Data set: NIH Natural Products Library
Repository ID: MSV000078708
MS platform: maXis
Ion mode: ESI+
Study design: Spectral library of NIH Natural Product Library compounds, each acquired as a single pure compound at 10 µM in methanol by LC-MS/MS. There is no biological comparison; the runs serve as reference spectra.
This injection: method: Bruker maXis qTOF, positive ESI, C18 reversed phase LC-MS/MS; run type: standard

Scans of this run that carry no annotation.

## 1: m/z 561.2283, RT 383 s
256.106  999 | 371.165  728 | 168.092  511 | 340.145  511 | 324.322  500 | 107.961  467 | 166.974  445 | 190.815  435 | 199.099  435 | 185.093  424 | 259.014  424 | 287.121  424 | 227.016  402 | 337.098  402 | 339.158  402 | 402.775  391 | 240.114  369 | 325.176  369 | 213.106  359 | 459.147  359 | 282.312  348 | 559.424  337 | 236.239  326 | 478.142  326 | 397.119  304 | 487.312  304 | 241.106  293 | 288.928  293 | 357.142  261 | 559.277  239 | 559.521  228 | 165.980  217 | 500.746  206 | 250.095  196 | 486.082  141 | 259.970  120.

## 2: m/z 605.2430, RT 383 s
531.879  999 | 194.928  943 | 397.234  833 | 371.125  796 | 148.066  777 | 561.430  740 | 256.111  721 | 440.432  703 | 460.948  703 | 253.043  666 | 488.090  611 | 471.066  592 | 488.710  592 | 407.189  574 | 457.115  574 | 409.285  537 | 603.324  518 | 277.203  500 | 439.322  481 | 364.343  462 | 234.934  370 | 331.933  351 | 603.686  351 | 130.176  333 | 382.066  259 | 565.128  259 | 593.378  240 | 236.967  204 | 377.279  204 | 382.724  204 | 211.870  92.

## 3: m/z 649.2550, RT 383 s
520.920  999 | 158.974  935 | 244.987  893 | 369.903  893 | 511.168  893 | 515.059  893 | 606.423  893 | 562.265  871 | 481.250  808 | 581.099  787 | 254.921  765 | 339.162  765 | 371.144  765 | 570.440  765 | 318.201  744 | 577.282  744 | 605.227  723 | 629.357  723 | 305.103  702 | 525.208  680 | 601.507  659 | 412.002  638 | 604.415  638 | 419.869  617 | 504.593  617 | 123.008  595 | 287.007  595 | 123.913  574 | 184.882  574 | 647.374  574 | 277.932  553 | 226.953  532 | 639.488  532 | 481.219  510 | 579.071  510 | 378.775  467.

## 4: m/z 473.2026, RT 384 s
115.969  999 | 111.968  977 | 116.053  786 | 163.073  786 | 195.084  765 | 471.403  723 | 354.176  701 | 339.147  680 | 369.107  659 | 429.841  659 | 452.141  617 | 306.202  553 | 405.195  468 | 200.193  446 | 439.180  425 | 203.072  255 | 469.012  234 | 423.363  106 | 456.200  106.

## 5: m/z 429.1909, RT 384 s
311.296  999 | 227.172  627 | 155.140  546 | 248.298  523 | 381.899  500 | 158.974  407 | 181.950  407 | 253.078  407 | 312.289  395 | 292.127  383 | 97.877  372 | 403.195  348 | 371.163  337 | 373.167  325 | 151.111  314 | 324.326  302 | 313.835  197 | 313.345  151.

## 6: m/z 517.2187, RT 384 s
348.109  999 | 405.159  968 | 371.152  726 | 163.055  666 | 294.828  636 | 384.958  621 | 515.257  621 | 185.105  590 | 245.081  590 | 271.290  590 | 515.357  575 | 254.080  484 | 261.928  439 | 234.115  424 | 438.250  424 | 314.971  409 | 475.300  409 | 334.862  393 | 357.409  76 | 437.983  76.

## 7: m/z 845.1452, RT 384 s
340.168  999 | 134.997  910 | 352.156  810 | 808.004  744 | 352.169  677 | 256.111  577 | 257.102  577 | 349.149  566 | 433.194  555 | 720.333  533 | 381.195  522 | 239.089  511 | 392.197  511 | 371.163  500 | 459.202  500 | 161.091  488 | 226.953  488 | 353.181  488 | 195.109  477 | 431.382  477 | 478.198  477 | 224.107  444 | 345.152  444 | 404.198  444 | 453.496  444 | 498.233  444 | 451.211  433 | 843.572  433 | 238.072  411 | 383.215  400 | 637.175  400 | 721.353  400 | 351.153  389 | 460.196  389 | 301.142  377 | 380.166  377.

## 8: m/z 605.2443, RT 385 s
300.265  999 | 218.900  958 | 233.904  876 | 186.980  795 | 355.777  775 | 409.183  775 | 429.436  775 | 325.376  754 | 369.156  754 | 301.142  734 | 323.713  734 | 603.446  713 | 357.164  652 | 336.849  632 | 437.221  632 | 602.547  612 | 333.195  571 | 360.693  571 | 565.336  550 | 128.959  530 | 307.269  510 | 395.463  510 | 602.722  510 | 320.160  469 | 511.284  428 | 602.039  428 | 171.860  367 | 378.286  367 | 447.266  326.

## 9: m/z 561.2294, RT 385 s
371.154  999 | 294.004  903 | 325.233  884 | 243.964  865 | 294.206  845 | 467.143  845 | 392.318  807 | 186.915  768 | 295.980  768 | 192.943  749 | 414.271  672 | 524.227  634 | 303.162  615 | 438.516  615 | 500.407  615 | 253.924  596 | 352.810  596 | 256.104  576 | 552.234  576 | 555.325  576 | 509.019  538 | 512.455  538 | 533.298  538 | 207.960  519 | 224.900  500 | 553.188  500 | 200.778  423 | 304.873  423 | 488.063  423 | 553.010  423 | 556.470  423 | 392.938  327.

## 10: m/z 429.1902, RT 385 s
311.297  999 | 97.065  858 | 371.174  796 | 157.085  702 | 363.154  624 | 312.296  593 | 166.874  577 | 324.318  531 | 261.129  515 | 359.171  468 | 365.148  453 | 309.275  421 | 340.214  390 | 422.486  375 | 282.349  203.

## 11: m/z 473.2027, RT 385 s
410.166  999 | 149.000  878 | 195.913  844 | 209.083  827 | 369.895  775 | 163.116  723 | 234.136  723 | 300.942  706 | 273.102  689 | 406.193  655 | 246.123  603 | 376.183  586 | 139.996  482 | 393.107  465 | 139.946  431 | 471.199  413 | 339.151  396 | 388.151  396 | 448.159  379 | 275.964  362 | 355.061  362 | 350.172  327 | 355.950  276.

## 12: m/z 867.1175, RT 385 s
387.038  999 | 227.133  882 | 485.168  882 | 226.948  832 | 403.182  783 | 565.866  783 | 291.852  733 | 827.704  733 | 529.201  716 | 429.375  699 | 253.084  666 | 488.177  666 | 454.998  649 | 524.838  649 | 177.049  632 | 549.212  632 | 633.107  632 | 523.831  616 | 149.019  599 | 243.936  599 | 351.186  599 | 487.188  583 | 560.284  583 | 749.286  583 | 615.247  550 | 475.304  533 | 548.216  533 | 650.278  533 | 550.210  516 | 342.141  500 | 487.131  500 | 587.106  500 | 795.422  500 | 371.174  483 | 453.145  466 | 635.051  466.
